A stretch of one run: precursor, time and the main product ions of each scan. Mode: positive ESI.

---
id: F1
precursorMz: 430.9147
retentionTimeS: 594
peak_mz: [90.977,158.962,226.951,245.086,250.868,362.949,387.921,428.301,429.272,429.301]
int: [0.48,0.49,1.00,0.22,0.22,0.17,0.21,0.18,0.22,0.18]

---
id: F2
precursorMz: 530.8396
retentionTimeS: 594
peak_mz: [120.989,158.964,226.953,228.885,258.821,269.962,294.947,362.918,488.818,489.403]
int: [0.29,0.48,1.00,0.24,0.31,0.20,0.22,0.24,0.26,0.21]

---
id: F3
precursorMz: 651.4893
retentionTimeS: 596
peak_mz: [108.084,185.888,240.899,242.900,312.263,440.977,498.372,636.917,644.712,649.466]
int: [0.97,0.97,0.83,0.80,1.00,0.89,0.83,0.83,0.89,0.80]

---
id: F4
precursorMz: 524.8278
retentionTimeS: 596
peak_mz: [184.887,202.099,226.954,252.870,265.810,320.915,322.866,388.848,390.862,504.991]
int: [0.83,0.55,0.51,0.45,0.57,0.48,0.55,1.00,0.49,0.60]

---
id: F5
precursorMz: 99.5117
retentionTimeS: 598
peak_mz: [79.016,87.002,88.005,88.023,91.026,96.008,96.951,97.009,97.028,98.007]
int: [0.33,0.19,0.21,1.00,0.11,0.10,0.11,0.41,0.70,0.30]

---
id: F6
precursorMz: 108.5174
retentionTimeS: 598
peak_mz: [74.938,86.008,87.003,88.024,89.946,96.010,97.008,97.028,98.013,100.015]
int: [0.15,0.36,0.28,0.44,0.15,0.29,0.18,0.15,1.00,0.15]

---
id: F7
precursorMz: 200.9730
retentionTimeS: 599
peak_mz: [117.986,131.977,137.963,138.999,155.974,159.949,165.093,176.965,177.978,200.975]
int: [0.22,0.17,0.27,0.18,0.25,0.16,0.15,0.23,0.15,1.00]

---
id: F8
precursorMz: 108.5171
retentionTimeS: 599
peak_mz: [86.004,87.003,90.946,95.009,96.009,97.007,98.014,100.011,105.016,107.016]
int: [0.13,1.00,0.30,0.19,0.70,0.23,0.52,0.24,0.12,0.14]

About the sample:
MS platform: maXis
Study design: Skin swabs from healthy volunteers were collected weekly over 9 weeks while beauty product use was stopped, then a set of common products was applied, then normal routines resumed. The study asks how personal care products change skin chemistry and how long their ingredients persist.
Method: C18 positive ESI, maXis Q-TOF
Run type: blank
Data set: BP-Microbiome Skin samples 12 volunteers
